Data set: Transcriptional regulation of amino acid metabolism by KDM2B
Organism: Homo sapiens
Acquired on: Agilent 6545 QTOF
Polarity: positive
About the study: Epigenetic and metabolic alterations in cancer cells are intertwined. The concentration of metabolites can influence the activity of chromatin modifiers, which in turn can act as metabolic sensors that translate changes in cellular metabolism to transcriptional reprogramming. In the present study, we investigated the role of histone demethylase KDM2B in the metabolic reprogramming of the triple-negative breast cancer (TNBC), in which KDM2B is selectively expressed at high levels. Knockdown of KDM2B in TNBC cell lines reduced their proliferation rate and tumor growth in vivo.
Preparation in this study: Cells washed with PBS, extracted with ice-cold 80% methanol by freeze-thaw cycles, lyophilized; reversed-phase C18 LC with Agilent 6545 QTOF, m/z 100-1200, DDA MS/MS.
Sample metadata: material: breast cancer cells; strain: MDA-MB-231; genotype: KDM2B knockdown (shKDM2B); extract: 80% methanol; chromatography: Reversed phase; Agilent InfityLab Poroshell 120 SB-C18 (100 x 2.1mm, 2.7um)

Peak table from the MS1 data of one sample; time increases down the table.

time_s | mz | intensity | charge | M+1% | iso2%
85 | 368.0221 | 5.2e5 | - | - | -
85 | 546.2029 | 3.9e5 | 1 | 22 | -
85 | 176.0914 | 3.2e5 | - | - | -
85 | 264.1371 | 3.1e5 | - | - | -
85 | 286.1043 | 3.1e5 | - | - | -
85 | 179.6295 | 2.5e5 | - | - | -
85 | 216.6314 | 2.0e5 | - | - | -
85 | 516.0093 | 1.8e5 | - | - | -
85 | 172.6218 | 1.6e5 | - | - | -
85 | 134.0810 | 1.3e6 | - | - | -
85 | 255.0968 | 1.1e6 | 1 | 11 | -
85 | 173.0918 | 9.6e5 | - | - | -
85 | 215.0456 | 9.4e5 | - | - | -
85 | 549.9702 | 7.6e5 | - | - | -
85 | 877.0485 | 7.5e5 | 1 | 28 | -
85 | 242.0768 | 7.3e5 | - | - | -
85 | 855.0653 | 7.0e5 | 1 | 31 | -
85 | 249.1074 | 6.7e5 | - | - | -
85 | 228.0971 | 6.0e5 | - | - | -
85 | 216.0293 | 5.9e5 | - | - | -
85 | 222.9972 | 5.9e5 | - | - | -
85 | 560.0794 | 5.5e5 | 1 | 21 | -
85 | 343.2335 | 4.7e5 | - | - | -
85 | 210.0426 | 4.7e5 | - | - | -
85 | 314.0836 | 4.1e5 | - | - | -
85 | 333.1758 | 4.0e5 | - | - | -
85 | 899.0280 | 3.9e5 | 1 | 29 | -
85 | 473.1183 | 3.6e5 | - | - | -
85 | 232.0245 | 3.6e5 | - | - | -
85 | 299.0843 | 3.1e5 | - | - | -
85 | 594.9929 | 3.1e5 | - | - | -
85 | 320.1079 | 3.0e5 | - | - | -
85 | 151.6254 | 3.0e5 | - | - | -
85 | 259.0915 | 2.9e5 | - | - | -
85 | 363.1868 | 2.4e5 | - | - | -
85 | 957.0112 | 2.3e5 | - | - | -
85 | 921.0093 | 2.1e5 | - | - | -
85 | 497.9991 | 1.8e5 | - | - | -
85 | 751.0877 | 1.8e5 | - | - | -
85 | 495.1019 | 1.5e5 | - | - | -
85 | 431.0714 | 1.4e5 | - | - | -
85 | 165.1123 | 1.4e5 | - | - | -
86 | 526.9531 | 9.4e5 | 1 | 21 | -
86 | 185.6299 | 5.7e5 | - | - | -
86 | 547.9961 | 4.2e5 | - | - | -
86 | 599.9482 | 3.5e5 | - | - | -
86 | 378.1135 | 3.4e5 | - | - | -
86 | 257.0738 | 3.3e5 | - | - | -
86 | 509.9758 | 3.2e5 | - | - | -
86 | 422.0360 | 3.0e5 | - | - | -
86 | 405.0086 | 2.6e5 | - | - | -
86 | 302.2427 | 2.5e5 | - | - | -
86 | 893.0442 | 2.4e5 | - | - | -
86 | 199.0323 | 2.3e5 | - | - | -
86 | 217.1176 | 2.0e5 | - | - | -
86 | 935.0296 | 1.8e5 | - | - | -
86 | 113.0598 | 1.8e5 | - | - | -
86 | 177.0500 | 1.7e5 | - | - | -
86 | 871.0600 | 1.6e5 | - | - | -
86 | 629.9368 | 1.5e5 | - | - | -
86 | 350.1186 | 1.4e5 | - | - | -
87 | 487.9956 | 1.1e6 | 1 | 12 | -
87 | 280.1382 | 1.0e6 | 1 | 13 | -
87 | 744.0804 | 5.6e5 | 1 | 23 | -
87 | 293.1700 | 5.2e5 | - | - | -
87 | 372.5447 | 3.7e5 | 2 | 28 | -
87 | 565.9652 | 3.2e5 | - | - | -
87 | 766.0638 | 2.6e5 | - | - | -
87 | 250.0849 | 2.6e5 | - | - | -
87 | 665.9826 | 2.0e5 | - | - | -
87 | 484.1158 | 2.0e5 | - | - | -
87 | 649.9426 | 1.9e5 | - | - | -
87 | 383.5353 | 1.5e5 | - | - | -
87 | 200.9741 | 1.5e6 | 1 | 6 | -
87 | 551.9658 | 1.4e6 | 1 | 12 | -
87 | 369.0067 | 1.1e6 | 1 | 14 | -
87 | 245.1129 | 7.7e5 | - | - | -
87 | 258.9324 | 7.2e5 | - | - | -
87 | 144.0653 | 5.7e5 | - | - | -
87 | 334.9958 | 5.1e5 | - | - | -
87 | 573.9474 | 4.7e5 | 1 | 13 | -
87 | 152.0550 | 4.2e5 | - | - | -
87 | 356.9772 | 3.8e5 | - | - | -
87 | 467.1364 | 3.7e5 | - | - | -
87 | 320.9323 | 3.7e5 | - | - | -
87 | 194.9664 | 3.6e5 | - | - | -
87 | 342.0687 | 3.6e5 | - | - | -
87 | 172.9844 | 3.2e5 | - | - | -
87 | 487.1152 | 2.3e5 | - | - | -
87 | 260.9297 | 2.2e5 | - | - | -
87 | 462.1813 | 1.7e5 | - | - | -
87 | 593.9623 | 1.5e5 | - | - | -
87 | 503.0278 | 1.5e5 | - | - | -
88 | 484.2751 | 1.2e6 | 1 | 26 | -
88 | 198.0969 | 1.0e6 | - | - | -
88 | 298.9507 | 7.3e5 | - | - | -
88 | 276.9691 | 3.8e5 | - | - | -
88 | 236.9504 | 3.3e5 | - | - | -
88 | 111.0553 | 2.6e5 | - | - | -
88 | 203.2226 | 2.5e5 | - | - | -
88 | 316.8908 | 1.8e5 | - | - | -
88 | 224.1274 | 1.6e5 | - | - | -
88 | 268.9617 | 1.5e5 | - | - | -
88 | 238.9478 | 1.5e5 | - | - | -
89 | 244.0925 | 1.5e6 | - | - | -
89 | 114.0662 | 1.2e6 | - | - | -
89 | 112.0506 | 7.2e5 | - | - | -
89 | 156.1018 | 5.5e5 | - | - | -
89 | 205.1179 | 4.9e5 | - | - | -
89 | 226.9510 | 3.6e5 | - | - | -
89 | 222.9138 | 2.9e5 | - | - | -
89 | 129.0546 | 2.2e5 | - | - | -
89 | 186.0161 | 2.2e5 | - | - | -
89 | 207.0428 | 1.5e6 | - | - | -
89 | 106.0501 | 1.3e6 | - | - | -
89 | 229.0247 | 1.2e6 | - | - | -
89 | 252.1007 | 4.1e5 | - | - | -
89 | 191.0481 | 3.9e5 | - | - | -
89 | 249.9823 | 2.2e5 | - | - | -
89 | 290.0002 | 1.8e5 | - | - | -
89 | 311.9820 | 1.5e5 | - | - | -
90 | 235.9959 | 1.1e6 | - | - | -
90 | 230.0089 | 4.9e5 | - | - | -
90 | 257.9777 | 4.6e5 | - | - | -
90 | 237.0898 | 2.0e5 | - | - | -
90 | 607.9222 | 1.6e5 | - | - | -
90 | 251.9906 | 1.5e5 | - | - | -
91 | 217.0675 | 7.8e5 | - | - | -
91 | 212.1124 | 4.6e5 | - | - | -
91 | 227.0631 | 3.4e5 | - | - | -
91 | 310.0520 | 3.0e5 | - | - | -
91 | 208.0268 | 7.9e5 | 1 | 8 | -
91 | 254.5885 | 6.3e5 | - | - | -
91 | 508.1704 | 3.0e5 | 1 | 32 | -
92 | 196.0731 | 9.0e5 | - | - | -
92 | 606.9183 | 8.1e5 | - | - | -
92 | 134.9962 | 3.2e5 | - | - | -
92 | 511.9927 | 2.4e5 | - | - | -
92 | 173.0919 | 2.2e5 | - | - | -
92 | 260.1964 | 1.8e5 | - | - | -
92 | 113.0598 | 1.7e5 | - | - | -
92 | 408.0076 | 1.6e5 | - | - | -
92 | 391.1927 | 1.6e5 | - | - | -
92 | 460.0204 | 1.6e5 | - | - | -
93 | 226.1042 | 1.5e6 | - | - | -
93 | 468.0291 | 5.6e5 | - | - | -
93 | 695.1316 | 4.8e5 | - | - | -
93 | 490.0113 | 4.3e5 | - | - | -
93 | 267.0582 | 4.2e5 | - | - | -
93 | 322.1056 | 3.5e5 | - | - | -
93 | 717.1156 | 3.2e5 | - | - | -
93 | 386.0253 | 2.7e5 | - | - | -
93 | 155.0423 | 2.3e5 | - | - | -
93 | 175.9848 | 1.7e5 | - | - | -
93 | 483.9913 | 1.7e5 | - | - | -
93 | 167.9712 | 1.6e5 | - | - | -
93 | 203.1384 | 1.4e6 | - | - | -
93 | 233.1129 | 8.4e5 | - | - | -
93 | 164.0914 | 6.2e5 | 1 | 9 | 28
93 | 590.0894 | 3.9e5 | 1 | 26 | -
93 | 245.0760 | 3.8e5 | - | - | -
93 | 230.1131 | 3.0e5 | - | - | -
93 | 612.0703 | 2.2e5 | - | - | -
94 | 235.1643 | 1.4e6 | - | - | -
94 | 190.9922 | 8.2e5 | - | - | -
94 | 150.9685 | 7.0e5 | - | - | -
94 | 132.9581 | 6.0e5 | - | - | -
94 | 220.0082 | 4.7e5 | - | - | -
94 | 149.9606 | 3.8e5 | - | - | -
94 | 301.1100 | 3.7e5 | - | - | -
94 | 134.0808 | 3.3e5 | - | - | -
94 | 282.0083 | 2.8e5 | - | - | -
94 | 309.1107 | 2.6e5 | - | - | -
94 | 156.0418 | 1.9e5 | - | - | -
95 | 257.1468 | 3.5e5 | - | - | -
95 | 382.0651 | 2.6e5 | - | - | -
95 | 298.0242 | 2.5e5 | - | - | -
95 | 625.0816 | 2.5e5 | - | - | -
95 | 141.9584 | 2.0e5 | - | - | -
95 | 192.1590 | 1.7e5 | - | - | -
95 | 412.0411 | 1.6e5 | - | - | -
96 | 360.0826 | 1.3e6 | - | - | -
96 | 104.0708 | 5.0e5 | - | - | -
96 | 219.1335 | 4.4e5 | - | - | -
96 | 351.0957 | 1.9e5 | - | - | -
96 | 615.9707 | 1.6e5 | - | - | -
96 | 198.2087 | 1.3e6 | 2 | 29 | -
96 | 148.0966 | 1.2e6 | - | - | -
96 | 386.0468 | 9.4e5 | - | - | -
96 | 306.1655 | 7.8e5 | 1 | 15 | -
96 | 179.0633 | 5.6e5 | - | - | -
96 | 178.0858 | 5.5e5 | - | - | -
96 | 227.0422 | 3.3e5 | - | - | -
96 | 126.0548 | 3.0e5 | - | - | -
96 | 149.0118 | 1.7e5 | - | - | -
96 | 592.9408 | 1.5e5 | - | - | -
96 | 408.0287 | 1.4e5 | - | - | -
97 | 708.0811 | 1.0e6 | - | - | -
97 | 784.0738 | 3.1e5 | - | - | -
97 | 429.4388 | 1.4e5 | - | - | -
